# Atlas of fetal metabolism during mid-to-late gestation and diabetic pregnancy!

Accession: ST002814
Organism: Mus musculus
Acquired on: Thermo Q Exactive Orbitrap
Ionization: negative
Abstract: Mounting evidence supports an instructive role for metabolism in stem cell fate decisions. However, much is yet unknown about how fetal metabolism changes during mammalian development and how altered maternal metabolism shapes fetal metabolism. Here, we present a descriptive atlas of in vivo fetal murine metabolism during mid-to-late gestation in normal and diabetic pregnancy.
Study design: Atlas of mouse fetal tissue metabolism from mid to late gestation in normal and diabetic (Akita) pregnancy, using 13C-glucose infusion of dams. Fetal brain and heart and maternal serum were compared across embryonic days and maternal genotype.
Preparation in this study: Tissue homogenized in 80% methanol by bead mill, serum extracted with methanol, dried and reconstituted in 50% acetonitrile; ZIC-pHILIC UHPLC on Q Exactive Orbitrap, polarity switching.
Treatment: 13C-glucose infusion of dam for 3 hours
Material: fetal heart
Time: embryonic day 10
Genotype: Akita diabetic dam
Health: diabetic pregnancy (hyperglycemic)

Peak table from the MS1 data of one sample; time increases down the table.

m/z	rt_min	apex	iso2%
83.0237	24.30	1.8e4	-
439.8749	24.30	1.5e4	-
100.0026	24.30	1.1e4	-
242.2200	24.30	1.1e4	-
303.9275	24.37	1.1e4	-
213.0148	24.42	1.2e4	-
182.9552	24.49	1.2e5	-
94.9761	24.49	1.3e4	-
184.9274	24.49	1.3e4	-
126.0911	24.49	1.1e4	-
182.9963	24.55	4.6e4	-
379.9084	24.55	2.6e4	-
94.9696	24.55	2.4e4	-
182.9346	24.61	1.4e5	-
184.9328	24.61	4.7e4	-
381.9046	24.61	1.5e4	-
423.9155	24.61	1.3e4	-
139.9743	24.61	1.1e4	-
440.8716	24.67	2.7e4	-
155.0896	24.67	1.5e4	-
145.0858	24.67	1.2e4	-
99.0074	24.67	1.2e4	-
163.0602	24.67	1.1e4	-
182.9367	24.73	1.4e5	-
182.9564	24.73	1.1e5	-
182.8988	24.73	5.5e4	-
311.2951	24.73	1.0e4	-
169.0857	24.79	1.2e4	-
182.9876	24.85	1.3e5	-
94.9692	24.85	2.3e4	-
94.9916	24.91	4.5e4	-
302.9275	24.91	4.0e4	-
127.0388	24.91	1.2e4	-
184.9434	24.91	1.2e4	-
183.0026	24.91	1.1e4	-
182.8970	24.98	8.0e4	-
184.8941	24.98	2.7e4	-
301.9311	24.98	2.3e4	-
166.0606	24.98	1.7e4	-
184.9669	25.03	8.0e4	-
436.0378	25.03	1.3e4	-
346.9346	25.03	1.3e4	-
169.0859	25.03	1.2e4	-
133.0646	25.03	1.1e4	-
182.9268	25.09	2.5e4	-
95.0043	25.09	1.3e4	-
424.9123	25.15	1.3e4	-
320.9381	25.15	1.2e4	-
207.1383	25.15	1.0e4	-
263.9467	25.22	1.3e4	-
94.9823	25.22	1.2e4	-
241.0715	25.22	1.1e4	-
184.9884	25.28	4.6e4	-
163.9863	25.28	3.1e4	-
279.2325	25.33	1.1e4	-
184.9775	25.33	1.1e4	-
94.9692	25.40	1.9e4	-
169.0857	25.46	1.4e4	-
79.9556	25.51	2.9e4	-
166.0604	25.51	2.0e4	-
187.1327	25.51	1.1e4	-
166.0255	25.51	1.1e4	-
414.0130	25.57	1.5e4	-
166.0457	25.63	2.2e4	-
182.9295	25.69	6.2e4	-
182.9341	25.75	1.2e5	-
182.9989	25.75	4.1e4	-
169.0856	25.75	1.5e4	-
184.9960	25.75	1.3e4	-
471.0084	25.75	1.3e4	-
377.9822	25.81	1.1e4	-
183.0305	25.87	8.2e4	-
167.0526	25.87	2.4e4	-
166.1114	25.87	1.4e4	-
182.9394	25.93	3.8e4	-
184.9365	25.99	2.5e4	-
165.9964	25.99	1.6e4	-
182.8981	26.05	8.0e4	-
182.9303	26.10	4.1e4	-
184.9522	26.10	3.8e4	-
166.0460	26.10	2.1e4	-
227.1645	26.10	1.2e4	-
166.0308	26.17	2.7e4	-
182.9813	26.23	1.7e4	-
94.9698	26.23	1.4e4	-
469.0119	26.23	1.2e4	-
115.0500	26.23	1.1e4	-
184.9527	26.40	3.5e4	-
184.9669	26.47	8.5e4	-
167.0526	26.47	2.2e4	-
172.0607	26.58	1.3e4	-
94.9915	26.64	2.7e4	-
184.9522	26.70	3.6e4	-
106.0397	26.82	3.5e4	-
109.0394	26.82	1.1e4	-
182.9791	26.94	4.0e4	-
182.9807	26.99	3.9e4	-
184.9519	26.99	3.9e4	-
184.9768	26.99	1.3e4	-
166.0605	27.17	1.9e4	-
239.1295	27.35	1.1e4	-
167.0526	27.41	2.3e4	-
166.0603	27.41	2.1e4	-
182.9353	27.47	1.3e5	-
116.9272	27.47	7.9e4	-
166.0293	27.47	2.9e4	-
169.0847	27.47	1.1e4	-
182.9316	27.58	3.9e4	-
184.9859	27.58	3.6e4	-
185.0290	27.58	1.5e4	-
182.9914	27.82	1.0e5	-
